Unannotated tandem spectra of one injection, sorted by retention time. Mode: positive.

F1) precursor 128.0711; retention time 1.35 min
82.061 11
84.958 100
87.990 6
88.109 5
90.990 4
102.972 5
113.003 5

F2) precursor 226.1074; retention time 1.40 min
81.043 5
82.050 4
83.058 19
93.043 16
108.054 6
109.064 7
110.070 64
136.052 100
138.104 6
154.062 10
182.094 50

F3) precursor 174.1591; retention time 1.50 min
84.078 10
84.958 100
86.093 12
99.067 11
102.971 7
108.913 7
111.981 8
112.995 9
126.057 8
126.925 8
129.101 68
129.950 7
130.107 7
133.930 7

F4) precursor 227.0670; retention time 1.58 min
93.045 7
95.059 8
97.955 7
110.071 46
111.055 10
111.079 7
117.925 7
121.075 7
136.051 100
137.055 13
154.063 29
165.069 7
182.062 6
182.096 66

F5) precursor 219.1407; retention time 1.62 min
84.078 100
84.961 19
85.083 16
112.113 7
116.985 8
121.065 7
128.072 10
146.083 6
155.083 13
161.024 7
161.102 7
178.927 7
195.022 7
196.925 7

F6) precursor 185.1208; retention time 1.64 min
84.959 19
85.028 10
95.969 9
97.969 100
100.931 21
112.955 27
113.964 44
115.962 8
118.942 27
123.100 9
123.122 10
126.966 13
134.980 8
136.958 8

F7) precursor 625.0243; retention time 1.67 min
477.990 5
540.006 14
558.017 5
622.029 100
623.031 16

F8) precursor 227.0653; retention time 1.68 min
81.042 15
83.058 8
95.058 6
108.057 20
109.065 13
110.071 70
111.054 9
111.068 9
121.065 5
121.082 7
136.052 100
138.107 10
154.062 18
182.094 53

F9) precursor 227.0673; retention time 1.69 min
82.052 9
93.043 19
109.039 17
109.064 21
110.071 86
111.054 7
111.093 9
115.964 8
123.088 7
136.052 100
136.079 7
137.052 13
157.930 7
182.092 33

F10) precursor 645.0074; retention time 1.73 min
205.014 50
249.016 85
317.019 72
330.856 91
333.042 72
350.987 61
358.869 100
407.880 56
442.853 74
445.127 50
457.225 56
481.831 50
519.908 52
538.516 52

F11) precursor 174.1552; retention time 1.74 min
79.053 7
84.959 52
86.094 30
87.097 9
88.952 13
90.899 10
92.898 8
97.990 7
102.969 6
105.070 7
119.005 7
129.103 100
130.102 16
154.015 8

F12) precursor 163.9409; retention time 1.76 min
79.050 9
82.939 6
84.957 26
87.925 6
91.053 10
92.946 8
93.075 7
102.048 9
102.969 8
103.054 100
104.058 7
118.941 11
120.082 83
128.936 7

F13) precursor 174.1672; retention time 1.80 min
84.958 39
85.061 8
86.962 7
90.901 12
103.124 8
103.955 8
108.915 8
129.103 100
136.938 8
141.969 10
165.011 6

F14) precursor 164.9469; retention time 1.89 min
84.957 9
91.053 6
93.067 12
103.054 53
104.056 7
118.945 6
120.081 100
136.954 4

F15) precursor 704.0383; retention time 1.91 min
80.945 9
354.911 10
402.932 9
529.963 11
532.725 12
562.011 8
602.018 18
603.042 8
622.026 12
644.008 100
645.004 20
685.963 11
686.037 8
686.979 9

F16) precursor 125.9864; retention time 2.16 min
78.948 7
81.032 20
81.049 6
82.061 5
84.040 16
84.937 5
84.958 100
97.034 6
98.073 5
102.969 5
107.047 6
108.045 8
122.024 8

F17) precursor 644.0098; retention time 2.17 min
211.035 7
295.118 9
323.973 8
326.167 7
346.973 7
349.275 11
386.827 6
477.745 5
570.864 6
602.006 9
644.009 100

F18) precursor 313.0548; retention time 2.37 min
76.018 7
92.016 35
105.976 11
117.999 13
120.012 37
136.006 11
146.027 11
148.044 28
164.003 59
164.040 9
177.999 9
192.034 100
194.047 11
205.997 10

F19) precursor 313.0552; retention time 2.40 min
92.014 28
105.977 10
117.996 17
120.012 67
122.028 15
145.991 16
148.045 29
164.003 90
177.963 18
178.000 23
192.035 100
193.041 11
194.051 26
205.996 10

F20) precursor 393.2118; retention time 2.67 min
86.095 12
135.115 8
165.079 7
172.072 7
203.064 11
235.105 8
237.146 9
247.069 7
248.011 7
248.970 8
277.160 9
286.894 8
335.004 8
393.210 100

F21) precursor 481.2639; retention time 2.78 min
102.056 5
145.012 5
152.068 9
183.103 11
190.006 6
192.076 5
237.138 5
253.059 5
268.000 6
313.053 5
315.041 5
319.055 6
421.057 5
481.266 100

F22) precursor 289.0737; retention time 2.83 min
107.048 16
135.045 24
148.990 12
152.072 100
178.052 26
180.103 16
181.050 14
182.054 12
203.026 13
206.996 20
224.094 80
225.012 15
236.022 13
254.039 25

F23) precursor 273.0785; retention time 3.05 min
91.053 18
107.049 33
119.049 23
123.044 19
128.001 18
136.076 100
137.078 16
164.107 17
165.055 16
208.101 41
238.040 16
248.061 33
256.051 19
266.078 20

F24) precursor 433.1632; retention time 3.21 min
144.105 9
210.078 4
212.092 52
213.097 7
244.064 100
245.066 8
246.064 11
252.059 5
264.079 5

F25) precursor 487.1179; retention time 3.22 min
125.056 7
192.013 10
216.037 5
220.004 100
221.006 18
222.001 6
228.057 6
264.074 10
266.044 58
267.048 7
267.124 7
268.042 7
279.182 5
331.097 6

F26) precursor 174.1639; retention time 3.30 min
86.057 6
86.096 17
90.901 10
92.897 8
103.122 7
104.008 7
117.043 7
128.051 7
129.104 100
131.936 12
135.010 8
147.093 6
149.942 9
151.942 6

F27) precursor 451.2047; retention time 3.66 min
174.053 14
202.048 38
248.090 100
249.092 11

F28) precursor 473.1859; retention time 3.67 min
86.094 5
174.051 29
183.034 5
202.049 57
203.052 8
248.091 100
249.096 25
250.102 8
257.130 5
266.112 6
269.097 8
278.099 8
309.010 5
407.039 5

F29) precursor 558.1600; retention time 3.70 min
116.082 8
174.053 7
202.048 11
232.089 8
248.089 14
293.177 8
301.987 7
333.065 19
344.031 8
355.046 100
356.051 13
357.055 14
368.204 10
385.050 9

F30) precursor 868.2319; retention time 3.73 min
248.089 19
333.066 4
355.047 100
356.051 13
357.047 6

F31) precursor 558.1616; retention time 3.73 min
202.052 14
216.091 4
241.066 5
248.089 26
333.066 17
355.047 100
356.051 13
357.046 9
373.052 5

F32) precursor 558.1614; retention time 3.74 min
174.051 19
202.048 12
248.088 34
249.091 8
333.061 5
355.046 100
356.053 18
373.061 5

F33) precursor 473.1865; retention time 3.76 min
153.050 4
158.118 5
174.052 14
193.038 4
202.045 17
209.069 4
224.124 7
243.049 4
248.089 100
269.093 5
307.060 5
310.081 4

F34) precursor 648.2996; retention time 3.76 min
242.073 20
248.089 13
260.082 30
261.089 7
269.087 7
278.094 100
279.096 9
296.105 28
333.065 8
335.055 8
345.177 16
417.157 13
445.194 10
463.199 27

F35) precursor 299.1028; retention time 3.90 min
84.996 13
103.004 19
120.079 69
130.066 63
131.071 16
132.078 15
146.061 14
148.115 14
181.078 39
182.041 15
185.074 13
188.074 15
192.108 17
299.104 100

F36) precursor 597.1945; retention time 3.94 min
203.058 6
232.036 11
233.043 4
247.045 5
275.044 100
276.044 16
321.084 81
322.089 26

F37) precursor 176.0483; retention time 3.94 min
77.034 5
83.081 6
86.098 5
90.019 5
92.899 9
116.069 5
118.064 5
129.101 100
130.108 22
132.024 6
132.068 5
132.083 11
143.072 4
154.020 5

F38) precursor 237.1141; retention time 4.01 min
91.053 7
95.080 5
103.056 10
105.069 7
114.941 7
118.066 12
119.068 8
119.089 5
120.082 100
130.073 7
148.115 33
160.970 6
186.004 7
203.062 8

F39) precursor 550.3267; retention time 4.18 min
158.095 10
175.119 7
178.061 28
199.148 6
232.058 5
337.263 6
395.265 7
478.311 5
494.331 9
529.391 7
532.322 6
547.387 100
548.388 35
550.323 33

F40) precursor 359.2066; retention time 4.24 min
93.072 7
114.091 8
120.081 8
129.064 7
135.121 7
161.133 7
169.088 7
175.120 15
177.090 100
178.093 9
207.101 15
271.114 9
319.188 7
344.987 7

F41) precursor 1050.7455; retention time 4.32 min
512.349 5
521.396 23
522.399 7
530.359 100
531.363 30
532.367 6

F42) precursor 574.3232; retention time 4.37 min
179.094 11
197.103 5
511.350 15
512.345 5
549.404 5
553.376 13
554.360 10
571.384 100
572.386 43
574.320 9

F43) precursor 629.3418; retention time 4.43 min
236.099 4
251.129 5
322.146 5
346.140 5
352.222 5
545.328 9
566.326 7
571.375 6
572.398 7
574.310 5
587.348 12
593.365 100
594.367 36
595.366 10

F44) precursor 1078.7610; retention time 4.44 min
549.402 100
550.406 33
551.346 5
551.407 6
552.343 5
571.384 41
572.385 12

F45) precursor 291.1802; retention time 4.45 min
81.066 10
83.084 9
93.069 12
132.035 8
133.102 8
190.078 8
209.113 11
230.135 13
241.176 12
245.126 9
255.161 50
264.163 100
273.168 50
282.176 11

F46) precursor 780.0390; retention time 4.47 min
471.361 12
489.369 17
490.374 7
507.378 100
508.383 38
509.386 6
545.323 9

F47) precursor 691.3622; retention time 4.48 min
142.050 17
228.030 19
230.050 63
271.077 14
297.219 16
317.083 100
339.271 33
426.305 34
655.342 79
656.335 28
657.338 14
673.347 83
674.354 20
691.360 53

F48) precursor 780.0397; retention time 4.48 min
471.356 10
489.367 20
490.379 4
507.379 100
508.382 27
545.331 8
546.328 4

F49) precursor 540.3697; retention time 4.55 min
84.082 26
170.094 32
422.347 17
482.362 28
485.376 100
486.381 31
498.355 82
499.349 16
503.390 62
504.385 15
508.362 28
521.398 84
522.399 27
526.358 72

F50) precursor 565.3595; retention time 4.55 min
81.044 1
141.970 1
220.038 1
245.090 1
271.175 1
291.119 1
305.352 1
339.271 1
431.863 1
529.336 1
545.338 1
559.342 1
559.408 1
565.360 100

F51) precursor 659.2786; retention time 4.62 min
116.072 5
181.065 5
273.126 8
287.001 6
506.280 34
510.838 6
514.380 6
571.404 6
593.368 10
594.368 11
641.253 7
645.265 7
657.383 7
659.277 100

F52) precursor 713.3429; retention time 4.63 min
317.084 2
339.065 2
339.269 2
397.286 3
484.308 3
655.343 4
668.298 3
669.319 3
675.254 2
681.253 2
691.356 3
695.333 2
698.440 2
713.345 100

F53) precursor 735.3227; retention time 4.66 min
110.067 6
129.102 6
242.163 6
279.214 6
429.231 6
506.286 34
507.293 15
508.286 8
515.348 6
571.324 7
648.289 7
675.244 8
722.783 6
735.327 100

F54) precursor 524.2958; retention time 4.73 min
84.080 33
132.003 13
147.114 36
229.158 14
321.263 16
339.275 11
422.344 20
485.376 100
486.379 50
503.385 67
504.390 28
521.401 23
522.402 22
524.296 23

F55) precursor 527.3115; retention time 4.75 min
110.071 39
132.003 11
155.045 12
156.078 59
367.749 11
437.270 10
448.346 13
494.334 31
510.280 19
511.291 13
512.353 59
524.299 14
525.306 17
527.309 100

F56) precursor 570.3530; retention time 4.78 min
131.120 9
158.961 9
187.010 9
198.093 9
214.117 8
229.158 8
265.101 11
296.825 7
345.200 7
481.233 8
511.346 15
552.350 9
553.319 23
570.352 100

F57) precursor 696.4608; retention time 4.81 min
194.984 9
203.056 8
294.938 7
310.973 9
313.096 9
384.056 8
491.823 10
522.289 11
531.930 9
565.358 8
635.316 7
652.469 9
692.922 11
696.460 100

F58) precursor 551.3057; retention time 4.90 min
113.072 17
133.100 9
159.078 36
215.180 11
241.121 16
321.260 26
337.258 12
339.270 40
471.356 11
497.336 91
498.339 36
532.387 11
549.403 85
551.309 100

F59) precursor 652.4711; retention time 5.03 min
84.080 8
120.083 5
136.081 5
177.095 5
340.281 11
485.332 8
486.335 6
565.330 7
574.343 5
585.311 9
588.336 6
594.349 34
595.353 7
652.467 100

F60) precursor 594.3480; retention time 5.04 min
158.963 5
219.102 7
321.258 5
337.168 6
339.270 8
417.267 5
448.283 8
516.293 5
533.326 10
546.286 6
559.316 8
560.318 7
565.323 6
594.350 100

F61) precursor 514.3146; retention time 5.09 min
128.954 7
222.926 14
236.105 8
338.061 8
383.178 8
393.165 8
395.250 10
396.835 8
452.305 28
453.305 9
488.258 13
496.317 10
506.282 14
514.316 100

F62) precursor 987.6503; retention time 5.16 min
339.271 20
444.313 100
445.317 28
462.324 39
463.325 12
472.307 86
473.310 24
480.333 28
481.337 8
490.318 21
502.315 14
503.319 24
504.322 16
508.327 15

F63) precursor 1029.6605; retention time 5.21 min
148.062 5
339.270 8
472.308 18
473.311 5
486.322 100
487.326 31
488.330 5
490.318 6
504.333 47
505.335 15
508.329 5
522.342 49
523.346 17
545.329 6

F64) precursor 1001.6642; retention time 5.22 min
148.062 8
339.271 8
444.312 16
445.314 6
462.321 8
486.323 100
487.327 30
488.326 6
504.334 43
505.336 11
522.344 36
523.346 10

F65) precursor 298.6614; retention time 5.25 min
84.043 27
93.071 28
95.084 72
107.086 58
109.104 62
135.115 28
159.123 39
186.010 100
198.091 31
204.019 59
220.143 33
222.032 64
232.138 28
241.151 58

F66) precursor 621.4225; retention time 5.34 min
175.120 8
393.971 12
413.980 6
415.974 9
455.990 10
475.996 10
477.991 20
531.391 98
532.396 37
533.391 7
540.006 50
541.007 7
558.019 14
621.421 100

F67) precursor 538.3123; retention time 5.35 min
123.081 2
166.054 2
175.147 2
227.145 3
229.160 2
339.278 4
440.337 2
458.261 3
476.276 16
477.287 7
494.284 27
495.290 9
496.292 4
538.311 100

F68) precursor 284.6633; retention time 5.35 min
93.069 100
95.083 48
107.083 39
137.096 48
145.104 45
147.121 50
189.109 34
213.115 38
213.869 39
227.123 36
236.136 97
238.140 37
244.792 46
244.839 39

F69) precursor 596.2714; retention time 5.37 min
86.098 4
120.063 5
476.271 12
477.279 6
489.270 4
494.279 9
495.292 7
528.259 10
538.313 100
539.318 33
540.316 4
556.272 5
594.332 5
596.268 5

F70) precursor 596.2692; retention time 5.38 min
228.101 14
257.187 7
329.152 5
339.271 7
488.274 7
494.280 13
510.613 5
534.285 5
538.311 100
539.315 57
540.329 5
564.337 7
575.302 5
594.341 23

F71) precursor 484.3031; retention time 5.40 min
147.119 6
165.018 8
175.114 6
197.129 8
209.084 10
211.147 7
217.169 6
228.187 13
261.822 6
295.254 6
322.273 8
413.266 7
466.297 11
484.303 100

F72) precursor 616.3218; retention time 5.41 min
229.204 3
245.942 3
331.958 5
333.979 4
393.985 6
455.993 4
457.985 4
476.000 4
531.391 11
540.009 10
577.371 5
579.290 3
595.386 4
616.323 100

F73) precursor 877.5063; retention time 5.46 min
198.079 15
339.274 8
536.337 100
537.343 50
554.346 42
555.355 9
572.359 26
573.361 9
594.341 66
595.346 28
596.347 9
610.308 11
611.316 10
628.320 16

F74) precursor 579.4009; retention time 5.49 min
116.071 14
133.099 15
161.127 12
176.155 12
182.055 14
198.080 25
215.135 16
339.275 17
340.269 12
390.287 11
471.363 100
472.363 31
576.332 55
577.333 36

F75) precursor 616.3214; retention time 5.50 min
223.099 2
267.957 2
309.171 2
311.953 2
351.976 3
352.037 2
393.970 3
414.293 2
433.988 2
455.991 3
477.990 3
497.316 2
540.007 7
616.323 100

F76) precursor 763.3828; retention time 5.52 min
135.118 6
237.023 11
254.050 18
321.260 20
339.271 50
340.275 9
343.064 12
343.098 59
344.101 8
389.103 100
390.107 14
391.103 9
727.363 24
728.362 17

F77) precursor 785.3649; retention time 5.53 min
243.178 2
339.272 7
340.269 4
356.297 36
357.305 9
374.306 8
392.314 3
393.325 3
411.082 4
594.342 5
610.310 3
616.329 2
767.357 6
785.364 100

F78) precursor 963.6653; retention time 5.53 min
198.079 18
339.270 12
536.339 100
537.339 32
538.341 5
554.347 30
555.350 9
572.360 17
573.361 9
576.330 6

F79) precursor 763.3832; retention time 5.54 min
229.162 9
254.052 10
297.225 7
321.263 14
322.262 6
339.271 39
340.273 12
343.064 12
343.098 46
389.103 100
390.107 16
727.361 35
728.367 16
745.376 6

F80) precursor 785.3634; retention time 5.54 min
321.270 3
339.274 5
356.298 34
357.299 10
374.312 3
411.087 5
414.304 4
594.349 10
595.342 3
616.331 4
624.293 3
667.335 4
767.355 6
785.365 100

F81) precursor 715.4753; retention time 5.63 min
339.272 21
428.317 100
429.322 30
430.327 8
446.330 34
447.333 8
464.344 12
486.320 23
502.284 42
503.290 13
508.298 9
520.295 42
521.306 10
715.471 37

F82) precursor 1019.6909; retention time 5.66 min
182.083 16
339.270 14
428.319 29
429.322 8
446.327 8
464.338 7
520.344 100
521.346 34
522.350 7
538.356 38
539.357 11
556.363 28
557.368 8

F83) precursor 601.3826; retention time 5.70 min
182.095 8
228.100 25
229.107 2
321.261 1
339.273 2
483.357 10
484.357 3
494.336 1
566.360 6
567.364 2
583.369 3
584.372 9
585.377 3
601.383 100

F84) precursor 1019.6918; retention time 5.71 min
182.083 16
321.260 5
339.270 15
428.317 30
429.321 9
446.326 6
464.342 5
520.343 100
521.347 34
522.347 4
538.353 28
539.356 14
556.365 19
557.369 8

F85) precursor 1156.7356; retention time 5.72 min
543.379 5
561.392 5
579.400 6
601.382 100
602.383 57
603.386 16

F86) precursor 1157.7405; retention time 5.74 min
543.381 9
561.392 10
579.402 12
580.405 4
584.370 12
585.373 4
601.384 71
602.382 100
603.384 34
604.387 7

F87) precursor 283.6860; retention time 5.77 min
81.068 29
83.058 13
95.084 29
105.068 21
107.085 44
109.100 21
110.071 100
119.085 17
133.102 21
138.103 68
156.077 56
182.094 51
184.110 46
228.100 32

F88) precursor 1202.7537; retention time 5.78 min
601.383 100
602.384 47
603.384 13
623.364 25
624.363 22
625.367 6

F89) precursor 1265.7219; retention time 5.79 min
497.339 15
543.379 41
544.383 17
561.391 55
562.393 20
579.401 100
580.404 34
581.402 7
651.311 19
669.325 16
687.334 17
709.315 42
710.319 17
711.312 8

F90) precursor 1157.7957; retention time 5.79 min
497.337 11
543.379 29
544.382 12
561.390 32
562.393 12
579.401 43
580.404 17
581.405 5
584.371 5
601.382 100
602.382 63
603.384 19
604.389 4

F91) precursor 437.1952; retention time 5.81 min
109.100 4
135.117 4
138.136 3
158.091 4
163.078 3
175.122 3
234.958 4
339.251 3
351.215 3
437.194 100

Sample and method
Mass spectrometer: maXis
Study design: Synthetic mixtures of conjugated bile acids were made by coupling bile acids with amino acids and analysed by LC-MS/MS to build reference spectra. These standards support reverse metabolomics searches of public data. There are no biological groups to compare.
Method: maXis Q-ToF LC-MS/MS
Run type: standard
Material: synthetic conjugated bile acid mixture (bile acids CA, CDCA, DCA, HDCA, UDCA, muricholic acids with amino acids)
Title: Synthetic Conjugated Bile Acid Mixtures qtof
